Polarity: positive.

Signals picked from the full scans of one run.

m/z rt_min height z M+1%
512.527 16.48 2.1e1 1 43
523.506 16.48 1.6e1 - -
521.497 16.48 1.5e1 - -
595.172 16.48 1.4e1 - -
503.446 16.48 1.4e1 - -
542.554 16.48 1.4e1 - -
616.147 16.49 5.4e1 - -
620.615 16.49 4.3e1 1 62
616.598 16.49 3.3e1 - -
591.560 16.49 2.7e1 - -
574.523 16.49 2.2e1 - -
406.346 16.49 2.0e1 - -
102.091 16.49 1.8e1 - -
555.586 16.49 1.3e1 - -
580.595 16.50 5.3e1 - -
596.607 16.50 3.8e1 - -
495.473 16.50 1.2e1 - -
678.699 16.51 2.7e1 - -
631.126 16.51 1.7e1 - -
525.530 16.51 1.7e1 - -
701.591 16.51 1.4e1 - -
507.475 16.51 1.9e1 - -
111.526 16.51 1.2e1 - -
608.619 16.52 5.0e1 - -
554.565 16.52 3.4e1 - -
623.623 16.52 2.1e1 - -
676.690 16.52 1.9e1 - -
453.810 16.52 1.5e1 - -
250.179 16.52 1.4e1 - -
149.024 16.52 1.3e1 - -
622.634 16.53 4.5e1 - -
537.519 16.53 2.4e1 - -
600.556 16.53 2.2e1 - -
539.546 16.53 2.2e1 - -
589.572 16.53 1.3e1 - -
157.085 16.54 1.4e1 - -
630.610 16.55 2.7e1 - -
338.346 16.56 4.4e1 - -
564.559 16.56 4.2e1 - -
610.624 16.56 3.5e1 - -
662.667 16.56 3.1e1 - -
136.027 16.56 3.0e1 - -
554.573 16.56 3.0e1 - -
602.574 16.56 2.8e1 - -
674.658 16.56 2.5e1 - -
692.694 16.56 2.3e1 - -
331.211 16.56 1.1e1 - -
566.567 16.57 4.7e1 - -
146.983 16.57 4.5e1 - -
664.665 16.57 2.8e1 - -
584.613 16.57 1.8e1 - -
595.614 16.57 1.7e1 - -
491.445 16.57 1.2e1 - -
632.624 16.57 4.0e1 - -
568.575 16.57 3.3e1 - -
588.551 16.57 2.8e1 - -
680.684 16.57 2.2e1 - -
170.102 16.57 2.1e1 - -
141.960 16.57 1.4e1 - -
622.626 16.58 4.3e1 - -
618.602 16.58 3.8e1 - -
182.191 16.58 2.8e1 - -
534.500 16.58 2.7e1 - -
597.623 16.58 1.9e1 - -
547.503 16.58 1.7e1 - -
571.489 16.58 1.6e1 - -
714.672 16.58 1.4e1 - -
538.532 16.59 3.8e1 - -
103.960 16.59 2.7e1 - -
662.653 16.59 2.6e1 - -
141.001 16.59 1.5e1 - -
559.504 16.59 1.2e1 - -
147.937 16.59 1.1e1 - -
664.678 16.60 2.5e1 - -
548.524 16.60 2.4e1 - -
521.487 16.60 1.9e1 - -
583.589 16.60 1.8e1 - -
509.491 16.60 1.5e1 - -
531.473 16.60 1.3e1 - -
594.595 16.61 4.8e1 - -
590.562 16.61 4.1e1 1 50
672.628 16.61 2.5e1 - -
552.551 16.62 3.4e1 - -
630.597 16.62 2.4e1 - -
586.539 16.62 2.0e1 - -
704.698 16.62 1.7e1 - -
567.581 16.62 1.6e1 - -
533.475 16.62 1.6e1 - -
696.664 16.62 1.4e1 - -
124.089 16.62 1.3e1 - -
580.593 16.62 4.2e1 - -
550.540 16.62 3.9e1 - -
182.195 16.62 3.1e1 - -
581.586 16.62 2.3e1 - -
558.507 16.62 2.0e1 - -
617.587 16.62 1.7e1 - -
691.687 16.62 1.5e1 - -
612.194 16.63 3.7e1 - -
536.517 16.64 3.3e1 - -
648.647 16.64 3.2e1 - -
